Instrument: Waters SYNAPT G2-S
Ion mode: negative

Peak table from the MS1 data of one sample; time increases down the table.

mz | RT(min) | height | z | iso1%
160.8708 | 0.95 | 3.3e2 | - | -
622.6246 | 0.95 | 3.2e2 | - | -
323.8582 | 0.95 | 2.8e2 | - | -
486.7069 | 0.95 | 2.7e2 | - | -
485.7047 | 0.95 | 2.4e2 | - | -
589.6799 | 0.95 | 2.1e2 | - | -
404.7913 | 0.95 | 1.8e2 | - | -
180.9490 | 0.97 | 1.1e3 | - | -
152.8745 | 0.97 | 6.6e2 | - | -
132.8502 | 0.97 | 5.7e2 | - | -
437.7568 | 0.97 | 5.1e2 | - | -
162.8715 | 0.97 | 4.5e2 | - | -
311.7915 | 0.97 | 4.1e2 | - | -
667.6185 | 0.97 | 4.0e2 | - | -
295.7936 | 0.97 | 3.7e2 | - | -
134.9695 | 0.97 | 3.6e2 | - | -
166.8876 | 0.97 | 3.4e2 | - | -
522.7069 | 0.97 | 3.2e2 | - | -
462.7455 | 0.97 | 3.1e2 | - | -
311.7988 | 0.97 | 2.9e2 | - | -
511.6787 | 0.97 | 2.8e2 | - | -
570.6423 | 0.97 | 2.7e2 | - | -
435.6680 | 0.97 | 2.4e2 | - | -
321.8479 | 0.97 | 2.3e2 | - | -
145.9107 | 0.99 | 8.8e2 | - | -
466.7584 | 0.99 | 5.8e2 | - | -
188.9239 | 0.99 | 5.4e2 | - | -
241.8519 | 0.99 | 4.7e2 | - | -
472.7009 | 0.99 | 4.6e2 | - | -
210.9209 | 0.99 | 4.5e2 | - | -
278.8660 | 0.99 | 3.9e2 | - | -
443.7753 | 0.99 | 3.7e2 | - | -
492.7072 | 0.99 | 3.3e2 | - | -
250.8753 | 0.99 | 3.2e2 | - | -
233.8991 | 0.99 | 3.0e2 | - | -
638.6203 | 0.99 | 2.2e2 | - | -
350.7844 | 0.99 | 2.2e2 | - | -
163.9184 | 0.99 | 1.8e2 | - | -
476.7160 | 1.00 | 1.0e3 | - | -
194.8790 | 1.00 | 9.0e2 | - | -
451.7317 | 1.00 | 6.8e2 | - | -
150.8948 | 1.00 | 5.4e2 | - | -
408.7701 | 1.00 | 5.1e2 | - | -
334.8184 | 1.00 | 5.0e2 | - | -
162.9606 | 1.00 | 4.9e2 | - | -
256.9220 | 1.00 | 4.8e2 | - | -
296.7797 | 1.00 | 4.5e2 | - | -
365.7665 | 1.00 | 3.2e2 | - | -
443.7679 | 1.00 | 2.2e2 | - | -
494.7262 | 1.00 | 2.2e2 | - | -
154.9258 | 1.00 | 1.8e2 | - | -
338.8122 | 1.02 | 5.9e2 | - | -
310.8346 | 1.05 | 5.8e2 | - | -
195.8886 | 1.05 | 3.5e2 | - | -
656.6189 | 1.05 | 1.8e2 | - | -
297.8036 | 1.07 | 1.2e3 | - | -
326.8030 | 1.07 | 9.0e2 | - | -
134.9766 | 1.07 | 6.3e2 | - | -
325.1584 | 1.07 | 3.8e2 | - | -
164.9134 | 1.07 | 3.6e2 | - | -
492.7386 | 1.07 | 3.5e2 | - | -
459.7224 | 1.07 | 2.8e2 | - | -
570.6625 | 1.07 | 2.4e2 | - | -
153.8880 | 1.07 | 2.3e2 | - | -
330.7775 | 1.07 | 2.3e2 | - | -
217.8435 | 1.08 | 8.5e2 | - | -
241.8627 | 1.08 | 7.3e2 | - | -
451.7555 | 1.08 | 6.5e2 | - | -
334.8344 | 1.08 | 6.2e2 | - | -
250.8866 | 1.08 | 5.2e2 | - | -
163.9275 | 1.08 | 4.9e2 | - | -
168.8758 | 1.08 | 4.9e2 | - | -
488.7383 | 1.08 | 4.6e2 | - | -
350.8302 | 1.08 | 4.1e2 | - | -
292.8438 | 1.08 | 3.7e2 | - | -
410.7574 | 1.08 | 3.7e2 | - | -
252.8101 | 1.08 | 3.5e2 | - | -
164.8811 | 1.08 | 3.4e2 | - | -
443.7200 | 1.08 | 3.4e2 | - | -
456.7515 | 1.08 | 3.2e2 | - | -
207.9595 | 1.08 | 3.0e2 | - | -
638.6525 | 1.08 | 2.3e2 | - | -
615.6654 | 1.08 | 1.8e2 | - | -
178.9331 | 1.08 | 1.8e2 | - | -
482.7468 | 1.10 | 1.2e3 | - | -
196.8682 | 1.10 | 1.0e3 | - | -
554.6737 | 1.10 | 8.9e2 | - | -
583.6994 | 1.10 | 6.1e2 | - | -
188.9167 | 1.10 | 5.8e2 | - | -
396.8057 | 1.10 | 5.6e2 | - | -
311.8116 | 1.10 | 4.7e2 | - | -
212.8983 | 1.10 | 4.2e2 | - | -
134.8534 | 1.10 | 4.1e2 | - | -
156.8808 | 1.10 | 3.8e2 | - | -
480.7741 | 1.10 | 3.5e2 | - | -
457.7229 | 1.10 | 2.5e2 | - | -
195.0345 | 1.10 | 2.0e2 | - | -
295.8109 | 1.10 | 2.0e2 | - | -
330.7947 | 1.10 | 1.9e2 | - | -
498.7438 | 1.12 | 1.1e3 | - | -
262.8351 | 1.12 | 1.1e3 | - | -
519.7344 | 1.12 | 5.4e2 | - | -
375.8206 | 1.12 | 3.1e2 | - | -
324.8196 | 1.12 | 3.1e2 | - | -
338.8405 | 1.12 | 3.0e2 | 3 | 50
255.2119 | 1.12 | 2.6e2 | - | -
207.9006 | 1.12 | 2.6e2 | - | -
231.9125 | 1.12 | 2.4e2 | - | -
338.8324 | 1.13 | 8.3e2 | - | -
191.9175 | 1.13 | 7.9e2 | - | -
337.8426 | 1.13 | 4.5e2 | - | -
341.7894 | 1.13 | 3.8e2 | - | -
451.7639 | 1.13 | 3.6e2 | - | -
457.7509 | 1.13 | 3.1e2 | - | -
138.8949 | 1.13 | 2.8e2 | - | -
478.7330 | 1.13 | 2.5e2 | - | -
500.7452 | 1.13 | 2.5e2 | - | -
130.9548 | 1.13 | 2.5e2 | - | -
322.8605 | 1.13 | 2.3e2 | - | -
634.7076 | 1.13 | 2.2e2 | - | -
161.8808 | 1.13 | 2.1e2 | - | -
242.9230 | 1.13 | 1.9e2 | - | -
525.7266 | 1.13 | 1.7e2 | - | -
599.6675 | 1.15 | 9.0e2 | - | -
408.7901 | 1.15 | 7.8e2 | - | -
196.8775 | 1.15 | 7.0e2 | - | -
210.9317 | 1.15 | 6.5e2 | - | -
437.7798 | 1.15 | 6.2e2 | - | -
304.8895 | 1.15 | 6.2e2 | - | -
454.7526 | 1.15 | 5.7e2 | - | -
505.7591 | 1.15 | 5.2e2 | - | -
622.6564 | 1.15 | 5.0e2 | - | -
342.7995 | 1.15 | 4.3e2 | - | -
241.8747 | 1.15 | 3.9e2 | - | -
407.7823 | 1.15 | 3.9e2 | - | -
459.7070 | 1.15 | 3.9e2 | - | -
341.8041 | 1.15 | 3.6e2 | - | -
480.7617 | 1.15 | 3.5e2 | - | -
196.9032 | 1.15 | 2.8e2 | - | -
328.8611 | 1.15 | 2.8e2 | - | -
158.9642 | 1.15 | 2.7e2 | - | -
651.6820 | 1.15 | 2.4e2 | - | -
519.7543 | 1.15 | 2.2e2 | - | -
147.8795 | 1.15 | 2.2e2 | - | -
498.7503 | 1.17 | 7.7e2 | - | -
278.8307 | 1.17 | 5.0e2 | - | -
492.7297 | 1.17 | 4.4e2 | - | -
346.8615 | 1.17 | 3.1e2 | - | -
312.8132 | 1.17 | 3.1e2 | - | -
339.8103 | 1.17 | 3.0e2 | - | -
326.8155 | 1.17 | 2.9e2 | - | -
313.7887 | 1.17 | 2.8e2 | - | -
261.8477 | 1.17 | 2.5e2 | - | -
527.6893 | 1.17 | 2.5e2 | - | -
440.7221 | 1.17 | 2.0e2 | - | -
556.6865 | 1.17 | 2.0e2 | - | -
182.9397 | 1.17 | 1.9e2 | - | -
334.8367 | 1.19 | 9.1e2 | - | -
150.9024 | 1.19 | 8.2e2 | - | -
442.7162 | 1.19 | 3.5e2 | - | -
638.6427 | 1.19 | 3.3e2 | - | -
601.6713 | 1.19 | 2.8e2 | - | -
285.8850 | 1.19 | 2.4e2 | - | -
344.8393 | 1.19 | 2.3e2 | - | -
297.8756 | 1.19 | 2.3e2 | - | -
524.7341 | 1.19 | 2.2e2 | - | -
218.8500 | 1.20 | 6.9e2 | - | -
356.8002 | 1.20 | 4.5e2 | - | -
228.9417 | 1.20 | 4.1e2 | - | -
303.8359 | 1.20 | 3.9e2 | - | -
605.6855 | 1.20 | 2.8e2 | - | -
240.8906 | 1.22 | 1.2e3 | 1 | 19
305.8362 | 1.22 | 9.2e2 | - | -
162.9691 | 1.22 | 8.2e2 | - | -
278.8806 | 1.22 | 6.6e2 | - | -
667.6567 | 1.22 | 5.3e2 | - | -
519.7396 | 1.22 | 4.4e2 | - | -
304.8847 | 1.22 | 4.3e2 | - | -
291.8601 | 1.22 | 4.0e2 | - | -
230.9372 | 1.22 | 3.8e2 | - | -
424.7993 | 1.22 | 3.5e2 | - | -
338.8136 | 1.22 | 3.3e2 | - | -
485.7196 | 1.22 | 3.2e2 | - | -
534.7575 | 1.22 | 2.9e2 | - | -
451.7473 | 1.22 | 2.8e2 | - | -
655.6247 | 1.22 | 2.8e2 | - | -
379.7868 | 1.22 | 2.1e2 | - | -
316.8440 | 1.22 | 2.1e2 | - | -
342.7876 | 1.24 | 8.9e2 | - | -
298.8013 | 1.24 | 7.3e2 | - | -
334.8524 | 1.24 | 6.0e2 | - | -
198.9200 | 1.24 | 5.0e2 | - | -
335.8368 | 1.24 | 4.8e2 | - | -
136.9717 | 1.24 | 4.7e2 | - | -
341.8092 | 1.24 | 4.1e2 | - | -
484.7543 | 1.24 | 3.8e2 | - | -
187.9262 | 1.24 | 3.6e2 | - | -
456.7159 | 1.24 | 3.3e2 | - | -
612.6984 | 1.24 | 3.2e2 | - | -
143.9256 | 1.24 | 3.2e2 | - | -
